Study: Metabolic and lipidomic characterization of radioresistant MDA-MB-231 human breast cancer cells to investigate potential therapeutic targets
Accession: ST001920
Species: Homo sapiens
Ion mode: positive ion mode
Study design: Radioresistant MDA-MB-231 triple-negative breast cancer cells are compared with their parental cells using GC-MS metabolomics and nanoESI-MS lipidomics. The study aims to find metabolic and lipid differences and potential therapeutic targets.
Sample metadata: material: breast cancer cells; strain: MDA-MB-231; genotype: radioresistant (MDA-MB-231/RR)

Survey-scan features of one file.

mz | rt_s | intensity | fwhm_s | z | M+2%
818.3 | 75 | 4.0e4 | 9 | - | -
610.8 | 75 | 3.3e4 | 13 | - | -
818.8 | 75 | 4.7e4 | 4 | - | -
786.9 | 75 | 9.4e4 | 1 | 1 | -
1012.6 | 75 | 7.6e4 | 1 | - | -
720.4 | 75 | 4.1e4 | 5 | - | -
784.7 | 75 | 3.6e4 | 11 | - | -
819.0 | 75 | 5.0e4 | 19 | - | -
1009.3 | 75 | 4.0e4 | 5 | - | -
734.5 | 75 | 3.6e4 | 8 | - | -
732.7 | 76 | 5.0e4 | 1 | 1 | -
761.5 | 76 | 6.2e4 | 9 | - | -
786.6 | 76 | 1.1e5 | 2 | - | -
804.7 | 76 | 4.3e4 | 5 | - | -
507.6 | 76 | 5.2e4 | 3 | 1 | -
760.5 | 77 | 1.3e5 | 15 | - | -
802.8 | 77 | 9.3e4 | 9 | - | -
1013.5 | 77 | 5.3e4 | 7 | - | -
594.9 | 77 | 3.3e4 | 9 | - | -
594.8 | 77 | 3.5e4 | 10 | - | -
788.7 | 77 | 5.9e4 | 5 | - | -
800.8 | 77 | 6.7e4 | 11 | - | -
802.2 | 77 | 6.0e4 | 6 | - | -
1010.4 | 77 | 4.6e4 | 4 | - | -
732.5 | 77 | 6.8e4 | 7 | - | -
1009.2 | 77 | 3.3e4 | 3 | - | -
803.3 | 77 | 7.6e4 | 9 | - | -
820.3 | 77 | 3.5e4 | 5 | - | -
818.6 | 77 | 5.1e4 | 4 | - | -
507.6 | 78 | 5.5e4 | 5 | - | -
758.6 | 78 | 3.7e4 | 14 | - | -
786.6 | 78 | 1.0e5 | 15 | - | -
789.3 | 78 | 3.5e4 | 3 | - | -
563.1 | 78 | 3.3e4 | 7 | - | -
758.3 | 78 | 4.0e4 | 4 | - | -
784.6 | 78 | 4.0e4 | 5 | - | -
1014.2 | 78 | 3.5e4 | 5 | - | -
720.2 | 79 | 3.6e4 | 1 | - | -
532.1 | 79 | 3.5e4 | 7 | - | -
1009.4 | 79 | 3.3e4 | 7 | - | -
802.5 | 79 | 8.1e4 | 8 | - | -
786.0 | 79 | 6.2e4 | 2 | - | -
1011.4 | 79 | 1.3e5 | 13 | 1 | -
1010.3 | 79 | 3.8e4 | 3 | - | -
787.3 | 79 | 1.0e5 | 10 | - | -
787.8 | 79 | 7.0e4 | 3 | - | -
804.2 | 79 | 5.3e4 | 7 | - | -
759.1 | 79 | 3.5e4 | 9 | - | -
720.4 | 79 | 4.3e4 | 6 | 1 | -
595.0 | 79 | 3.5e4 | 3 | - | -
733.6 | 80 | 3.5e4 | 4 | - | -
608.9 | 80 | 3.3e4 | 9 | - | -
1011.5 | 80 | 1.0e5 | 1 | - | -
804.0 | 80 | 5.3e4 | 7 | - | -
720.5 | 80 | 3.8e4 | 3 | - | -
734.6 | 80 | 3.3e4 | 8 | - | -
788.9 | 80 | 4.5e4 | 3 | - | -
785.9 | 81 | 3.9e4 | 3 | - | -
1010.4 | 81 | 4.5e4 | 4 | - | -
594.5 | 81 | 3.3e4 | 6 | - | -
800.1 | 81 | 4.2e4 | 7 | - | -
819.1 | 81 | 4.9e4 | 7 | - | -
761.5 | 81 | 6.4e4 | 9 | - | -
1013.6 | 81 | 6.1e4 | 3 | - | -
594.6 | 81 | 3.5e4 | 10 | - | -
800.7 | 82 | 7.5e4 | 10 | - | -
784.6 | 82 | 4.5e4 | 3 | - | -
507.8 | 82 | 3.6e4 | 1 | - | -
786.0 | 82 | 4.4e4 | 1 | - | -
746.5 | 82 | 4.3e4 | 1 | - | -
578.4 | 82 | 3.3e4 | 5 | - | -
802.8 | 82 | 9.0e4 | 7 | - | -
578.5 | 82 | 3.4e4 | 3 | - | -
803.1 | 82 | 9.2e4 | 11 | - | -
732.5 | 82 | 6.4e4 | 4 | - | -
782.6 | 82 | 3.4e4 | 9 | 1 | -
746.5 | 82 | 3.3e4 | 4 | - | -
1010.4 | 82 | 5.3e4 | 7 | - | -
804.6 | 82 | 3.4e4 | 5 | - | -
768.4 | 82 | 3.3e4 | 5 | - | -
818.9 | 82 | 4.8e4 | 9 | - | -
1012.6 | 83 | 9.3e4 | 3 | - | -
507.6 | 83 | 6.1e4 | 3 | 1 | -
720.4 | 83 | 4.6e4 | 5 | - | -
1010.8 | 83 | 8.8e4 | 3 | - | -
789.0 | 83 | 4.7e4 | 6 | - | -
532.1 | 83 | 3.9e4 | 5 | - | -
720.3 | 83 | 4.2e4 | 3 | - | -
788.6 | 84 | 5.9e4 | 5 | - | -
786.1 | 84 | 4.7e4 | 1 | - | -
1011.5 | 84 | 1.1e5 | 3 | 1 | -
610.7 | 84 | 3.3e4 | 18 | - | -
507.5 | 84 | 5.2e4 | 3 | - | -
732.5 | 84 | 6.3e4 | 6 | - | -
1009.5 | 84 | 3.3e4 | 5 | - | -
563.2 | 84 | 3.9e4 | 8 | - | -
761.1 | 84 | 3.7e4 | 1 | - | -
803.3 | 84 | 8.0e4 | 7 | - | -
818.9 | 85 | 5.2e4 | 10 | - | -
610.6 | 85 | 3.9e4 | 11 | - | -
746.4 | 85 | 3.7e4 | 6 | 1 | -
804.1 | 85 | 4.9e4 | 7 | - | -
758.7 | 85 | 4.0e4 | 6 | - | -
818.4 | 85 | 3.5e4 | 3 | - | -
760.5 | 85 | 1.2e5 | 5 | - | -
788.5 | 86 | 5.0e4 | 2 | - | -
746.6 | 86 | 3.5e4 | 5 | - | -
1009.6 | 86 | 3.4e4 | 1 | - | -
720.6 | 86 | 4.2e4 | 1 | - | -
1011.2 | 86 | 1.3e5 | 8 | - | -
787.1 | 86 | 1.2e5 | 9 | - | -
592.5 | 86 | 3.3e4 | 5 | - | -
507.6 | 86 | 5.4e4 | 6 | 1 | -
786.2 | 87 | 6.7e4 | 2 | - | -
761.6 | 87 | 6.4e4 | 7 | - | -
594.8 | 87 | 4.0e4 | 3 | 1 | -
784.6 | 87 | 3.7e4 | 5 | - | -
800.2 | 87 | 4.0e4 | 1 | - | -
801.1 | 87 | 7.4e4 | 15 | 1 | -
1013.2 | 87 | 5.8e4 | 7 | - | -
1012.5 | 87 | 9.3e4 | 4 | - | -
802.2 | 87 | 7.0e4 | 10 | - | -
803.3 | 87 | 7.0e4 | 1 | - | -
1011.4 | 87 | 1.1e5 | 6 | - | -
1010.5 | 87 | 5.5e4 | 2 | - | -
592.8 | 87 | 4.0e4 | 4 | - | -
787.7 | 88 | 6.7e4 | 2 | - | -
801.6 | 88 | 5.2e4 | 9 | - | -
1011.9 | 88 | 7.3e4 | 2 | - | -
746.5 | 88 | 3.4e4 | 2 | - | -
1012.2 | 88 | 8.4e4 | 4 | - | -
761.8 | 88 | 5.2e4 | 1 | - | -
733.5 | 88 | 3.7e4 | 2 | - | -
1011.4 | 88 | 1.3e5 | 8 | - | -
818.5 | 88 | 3.4e4 | 4 | - | -
801.2 | 88 | 7.1e4 | 11 | - | -
800.0 | 88 | 3.8e4 | 2 | - | -
759.4 | 88 | 3.5e4 | 13 | - | -
802.3 | 89 | 8.1e4 | 8 | - | -
787.2 | 89 | 1.0e5 | 1 | 1 | -
1009.3 | 89 | 4.6e4 | 5 | - | -
1013.5 | 89 | 5.5e4 | 4 | - | -
787.1 | 89 | 1.0e5 | 7 | 1 | -
803.1 | 89 | 8.2e4 | 2 | - | -
758.6 | 89 | 4.5e4 | 6 | - | -
532.2 | 89 | 3.5e4 | 10 | - | -
595.1 | 89 | 3.5e4 | 3 | - | -
760.6 | 89 | 1.1e5 | 2 | - | -
761.1 | 89 | 7.1e4 | 2 | - | -
784.8 | 89 | 3.9e4 | 8 | - | -
820.3 | 89 | 3.3e4 | 5 | - | -
1013.1 | 89 | 5.8e4 | 4 | - | -
895.9 | 89 | 3.5e4 | 5 | - | -
804.1 | 90 | 5.8e4 | 14 | - | -
785.9 | 90 | 3.5e4 | 2 | - | -
800.7 | 90 | 6.9e4 | 11 | - | -
758.3 | 90 | 4.6e4 | 2 | - | -
720.6 | 90 | 3.5e4 | 2 | - | -
1013.3 | 90 | 5.5e4 | 2 | - | -
761.7 | 90 | 6.5e4 | 1 | 1 | -
732.5 | 90 | 5.9e4 | 11 | 1 | -
789.0 | 90 | 4.0e4 | 7 | - | -
802.7 | 90 | 9.3e4 | 10 | - | -
788.8 | 91 | 5.9e4 | 4 | - | -
1010.5 | 91 | 4.7e4 | 3 | - | -
803.2 | 91 | 9.5e4 | 12 | - | -
800.4 | 91 | 5.4e4 | 3 | - | -
732.7 | 91 | 4.7e4 | 1 | - | -
786.1 | 91 | 6.9e4 | 1 | - | -
1010.4 | 91 | 4.2e4 | 4 | - | -
816.8 | 91 | 3.3e4 | 8 | 1 | -
819.1 | 91 | 5.2e4 | 11 | 1 | -
507.6 | 91 | 6.1e4 | 2 | - | -
578.6 | 91 | 3.9e4 | 11 | - | -
819.7 | 91 | 3.6e4 | 5 | - | -
1036.7 | 92 | 3.4e4 | 1 | 1 | -
720.3 | 92 | 4.3e4 | 5 | - | -
761.5 | 92 | 6.6e4 | 5 | - | -
734.6 | 92 | 3.4e4 | 5 | - | -
594.9 | 92 | 4.2e4 | 11 | - | -
1011.6 | 92 | 1.0e5 | 2 | - | -
507.6 | 92 | 5.3e4 | 3 | 1 | -
758.5 | 92 | 3.5e4 | 4 | - | -
758.1 | 92 | 3.4e4 | 2 | - | -
786.7 | 93 | 1.1e5 | 8 | - | -
1010.8 | 93 | 7.9e4 | 2 | - | -
804.4 | 93 | 4.8e4 | 8 | - | -
746.5 | 93 | 3.6e4 | 3 | - | -
789.3 | 93 | 3.7e4 | 5 | - | -
787.3 | 93 | 1.1e5 | 11 | - | -
785.8 | 93 | 3.7e4 | 3 | - | -
1012.4 | 93 | 8.5e4 | 5 | 1 | -
1010.3 | 94 | 4.4e4 | 4 | - | -
720.4 | 94 | 4.1e4 | 10 | - | -
578.7 | 94 | 3.5e4 | 8 | 1 | -
506.6 | 94 | 1.5e5 | 25 | - | -
1011.9 | 94 | 1.0e5 | 7 | - | -
803.4 | 94 | 8.6e4 | 3 | - | -
819.0 | 94 | 4.9e4 | 17 | - | -
1009.6 | 94 | 3.5e4 | 2 | - | -
